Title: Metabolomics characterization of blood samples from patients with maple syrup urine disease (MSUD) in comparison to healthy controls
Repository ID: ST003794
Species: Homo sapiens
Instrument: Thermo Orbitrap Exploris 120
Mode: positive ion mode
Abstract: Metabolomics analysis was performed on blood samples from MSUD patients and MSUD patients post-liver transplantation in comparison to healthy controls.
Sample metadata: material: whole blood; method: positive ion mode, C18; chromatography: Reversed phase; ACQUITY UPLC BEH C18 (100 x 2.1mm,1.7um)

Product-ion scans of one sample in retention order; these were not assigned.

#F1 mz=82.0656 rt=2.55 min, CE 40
53.0191 2
55.0547 10
56.9653 1
62.0243 51
71.0295 100
78.0373 1
80.0347 3

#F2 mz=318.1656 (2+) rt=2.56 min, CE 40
70.0655 54
72.0812 16
76.0397 33
84.0812 26
86.0967 62
120.0807 100
129.1026 12
134.0453 11
201.1222 21
215.5489 13
266.6516 55
267.1537 17
303.0256 14
385.2262 15

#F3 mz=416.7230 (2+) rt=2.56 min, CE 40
60.0449 7
60.0558 7
69.0703 5
70.0655 26
72.0811 21
86.0967 100
115.0863 6
116.0707 10
129.1013 7
156.1127 9
158.0923 13
175.1185 34
225.1247 5
271.1758 11

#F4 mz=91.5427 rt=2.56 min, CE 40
56.9653 7
62.0238 5
65.0393 27
71.0295 15
72.0278 4
72.9371 15
73.0472 100
74.0474 7
80.0372 5
82.0145 20
84.0109 4

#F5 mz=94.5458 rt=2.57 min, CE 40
53.0194 1
53.0392 1
55.0548 1
62.0243 45
63.0229 7
67.0548 3
71.0295 100
72.0282 20
77.0392 1
78.0372 2
80.0347 4
82.0140 7
83.0154 1
84.0114 1

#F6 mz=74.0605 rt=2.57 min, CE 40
53.0192 1
56.0500 5
56.0572 1
56.9651 2
57.0342 5
58.0292 1
62.0242 23
62.5248 3
63.0230 4
71.0295 59
71.5300 10
72.0280 9
74.0604 100

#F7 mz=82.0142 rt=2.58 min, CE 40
53.0190 1
55.0547 10
56.9652 2
62.0243 46
71.0295 100
78.0372 1
80.0348 4
82.0140 13

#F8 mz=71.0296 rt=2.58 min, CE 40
53.0033 4
55.0547 100
57.0576 26
62.0243 27
62.0305 4
63.0233 4
71.0296 83

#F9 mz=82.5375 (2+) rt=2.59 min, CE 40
50.5165 2
55.0548 12
62.0243 45
62.5250 8
63.0229 6
71.0295 100
71.5302 19
72.0282 15
78.0375 1
80.0348 3
82.5377 2
100.0245 13
101.0261 2
118.0344 1

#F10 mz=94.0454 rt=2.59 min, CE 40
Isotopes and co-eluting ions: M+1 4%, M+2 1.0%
53.0194 1
62.0243 45
63.0229 6
67.0547 3
71.0295 100
72.0282 14
80.0348 4
82.0142 8
83.0152 1
84.0114 1

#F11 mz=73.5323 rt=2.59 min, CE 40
53.0392 2
55.0548 42
56.0500 7
56.0582 4
57.0339 3
58.0419 2
61.0111 12
62.0243 34
62.5245 8
62.9901 3
63.0232 5
71.0295 100
71.5303 15
72.0282 12

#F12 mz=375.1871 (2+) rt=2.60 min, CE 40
70.0656 28
76.0396 16
86.0966 10
115.0507 9
120.0807 100
132.0804 21
189.1024 8
223.1070 10
235.1050 7
323.6739 82
324.1738 34
328.6643 11
337.6698 6
375.1828 21
